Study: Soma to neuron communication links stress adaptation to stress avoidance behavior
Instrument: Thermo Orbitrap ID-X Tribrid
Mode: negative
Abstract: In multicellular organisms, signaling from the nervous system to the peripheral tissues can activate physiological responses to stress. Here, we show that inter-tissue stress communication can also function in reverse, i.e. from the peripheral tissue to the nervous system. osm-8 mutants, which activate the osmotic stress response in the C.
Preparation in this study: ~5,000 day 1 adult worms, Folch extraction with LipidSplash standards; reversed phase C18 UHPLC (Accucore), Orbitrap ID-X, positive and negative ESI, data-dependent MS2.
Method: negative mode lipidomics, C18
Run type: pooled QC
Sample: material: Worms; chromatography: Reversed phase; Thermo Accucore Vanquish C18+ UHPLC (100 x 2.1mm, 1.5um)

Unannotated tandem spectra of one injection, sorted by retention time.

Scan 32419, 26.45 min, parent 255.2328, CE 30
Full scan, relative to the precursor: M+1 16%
255.2329 100
238.8687 1
173.0455 1
172.9579 2
154.9478 1
87.0088 1

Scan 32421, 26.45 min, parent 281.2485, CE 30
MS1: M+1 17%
281.2486 100
153.8472 1
95.1032 2
77.9671 1

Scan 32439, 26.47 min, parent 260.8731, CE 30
260.8741 100
94.8636 15
59.0139 42
54.9357 17

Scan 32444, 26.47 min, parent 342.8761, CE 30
260.8737 100
187.1308 12
59.0140 37
50.9348 12

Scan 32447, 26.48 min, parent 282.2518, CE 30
282.2519 59
200.9450 100
59.0138 9

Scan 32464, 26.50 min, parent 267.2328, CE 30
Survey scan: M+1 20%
267.2335 100
234.8730 16
209.9012 9
155.1308 8

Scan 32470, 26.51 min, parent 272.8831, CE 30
272.8820 51
240.8714 100
213.0774 58
116.9287 80
87.0089 33
60.9768 28
59.0138 63

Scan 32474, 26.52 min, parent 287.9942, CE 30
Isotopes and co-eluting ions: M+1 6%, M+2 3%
227.9742 13
185.9623 11
74.9760 9
59.0138 100

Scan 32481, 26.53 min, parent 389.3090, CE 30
246.2430 14
143.9909 20
69.0136 13
59.0139 100

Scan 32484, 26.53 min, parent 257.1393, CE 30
257.1415 100
240.8707 88
87.0088 53
75.9701 43

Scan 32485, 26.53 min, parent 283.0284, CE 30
201.0250 72
200.9449 100
171.1281 7
59.0137 23
58.0348 7

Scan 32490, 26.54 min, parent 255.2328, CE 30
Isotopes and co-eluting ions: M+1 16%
255.2329 100
238.8702 1
173.0458 1
172.9579 2
154.9473 1
87.0086 1

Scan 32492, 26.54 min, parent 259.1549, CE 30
259.1535 76
91.9386 38
87.0089 100
81.9174 51
73.0289 48
59.0137 98
57.0341 44

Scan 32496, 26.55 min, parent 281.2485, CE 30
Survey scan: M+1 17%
281.2486 100
199.0971 1
116.9721 1

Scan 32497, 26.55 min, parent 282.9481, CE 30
201.0252 76
200.9446 100
176.1175 9
59.0138 21

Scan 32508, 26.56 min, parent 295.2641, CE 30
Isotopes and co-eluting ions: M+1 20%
295.2652 100
285.0854 13
123.1580 13

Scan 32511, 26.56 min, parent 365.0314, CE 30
319.9505 12
282.9498 25
201.0251 70
200.9447 100

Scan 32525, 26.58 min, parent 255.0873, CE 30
173.0457 100

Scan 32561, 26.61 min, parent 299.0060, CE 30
217.0033 100
165.9313 17
137.0538 16
69.0474 13
66.8801 15
59.0138 31

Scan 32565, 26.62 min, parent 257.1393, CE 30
257.1378 100
242.0672 50
153.0927 53
143.1152 49
137.0608 48
87.0086 64

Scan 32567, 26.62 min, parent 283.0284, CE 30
267.0378 11
232.1599 10
201.0252 100
200.9443 65
153.0947 11
87.9734 11
59.0137 29

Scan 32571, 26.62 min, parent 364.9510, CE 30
224.9513 20
201.0254 91
200.9440 100
195.0402 21
124.0777 19

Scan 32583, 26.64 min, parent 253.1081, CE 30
237.8685 37
209.1551 100
171.1018 52

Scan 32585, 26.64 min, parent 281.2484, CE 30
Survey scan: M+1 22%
281.2485 100
116.9725 1

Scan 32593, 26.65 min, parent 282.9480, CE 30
201.0254 100
200.9446 63
148.8129 12
59.0138 33

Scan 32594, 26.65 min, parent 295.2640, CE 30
295.2639 100
253.8532 12
94.9052 12

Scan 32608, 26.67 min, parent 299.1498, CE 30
299.1511 27
217.0028 100
183.1778 12
110.9368 12
110.8698 13
87.0091 15
50.0454 13

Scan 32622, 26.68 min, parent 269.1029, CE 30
143.0717 100
67.9610 78

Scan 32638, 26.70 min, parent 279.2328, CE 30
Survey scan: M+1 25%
279.2333 100
93.0201 10

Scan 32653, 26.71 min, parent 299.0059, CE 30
217.0029 100
174.9939 17
87.0086 17
59.0137 22

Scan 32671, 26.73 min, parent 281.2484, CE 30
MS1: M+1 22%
281.2485 100
116.9720 1

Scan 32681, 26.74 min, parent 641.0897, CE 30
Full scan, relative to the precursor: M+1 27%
543.0485 67
282.1672 57
178.0291 64
158.9754 78
100.9337 100
94.9973 89
76.9364 50

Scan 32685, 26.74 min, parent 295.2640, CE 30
295.2640 100
73.9352 11

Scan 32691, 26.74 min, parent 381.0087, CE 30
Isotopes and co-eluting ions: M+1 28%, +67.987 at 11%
217.0026 100
146.9655 16
129.5903 16
65.0857 16

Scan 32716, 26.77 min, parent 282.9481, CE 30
201.0260 100
200.9456 52
119.0365 22
99.0459 19
93.9081 17
58.0416 20

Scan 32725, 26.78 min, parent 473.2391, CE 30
236.1262 46
100.9340 64
87.0090 51
61.9884 58
59.0139 100

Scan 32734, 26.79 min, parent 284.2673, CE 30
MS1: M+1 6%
284.2663 100
164.0765 10
59.9048 11
59.0137 15

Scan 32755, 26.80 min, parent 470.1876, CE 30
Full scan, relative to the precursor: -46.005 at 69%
373.6464 25
299.8884 21
215.4158 21
166.7340 22
112.9844 24
104.7537 24
67.4436 22
61.9883 100
61.8067 20
55.1523 23
54.7734 24
51.2800 21

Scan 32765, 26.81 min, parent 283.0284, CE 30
201.0253 100
200.9457 33
134.0749 18
99.0454 23
72.0366 18

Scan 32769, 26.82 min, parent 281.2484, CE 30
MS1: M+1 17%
281.3308 1
281.2486 100
281.1832 1
281.1408 1

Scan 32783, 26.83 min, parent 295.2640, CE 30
295.2634 100
145.8444 18
125.0599 14

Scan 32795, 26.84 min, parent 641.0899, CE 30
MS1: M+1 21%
543.0510 47
356.4130 47
142.8794 41
100.9338 52
94.9968 100

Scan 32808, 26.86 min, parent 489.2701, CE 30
280.9571 61
100.9339 60
61.9885 100
59.0136 78
52.0454 52

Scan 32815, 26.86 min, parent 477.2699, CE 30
134.1134 40
100.9329 57
61.9885 49
59.0138 100
57.0346 65

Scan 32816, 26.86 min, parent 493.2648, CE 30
246.1276 36
151.0184 36
61.9884 100
59.0140 42

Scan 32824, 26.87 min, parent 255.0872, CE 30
173.0456 100

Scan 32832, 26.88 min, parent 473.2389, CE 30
458.7207 45
380.6523 42
233.2936 41
145.0512 43
112.9855 52
59.0139 100

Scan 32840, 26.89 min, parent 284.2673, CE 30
284.2683 100
270.2975 10
121.1245 9
59.0137 12

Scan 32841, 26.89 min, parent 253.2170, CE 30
253.2165 100
209.1552 30

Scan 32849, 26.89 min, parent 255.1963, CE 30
58.9846 100

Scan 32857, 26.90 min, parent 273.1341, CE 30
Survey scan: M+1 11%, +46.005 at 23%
273.1365 90
213.0773 100
87.0086 45
64.9786 28
59.0140 93
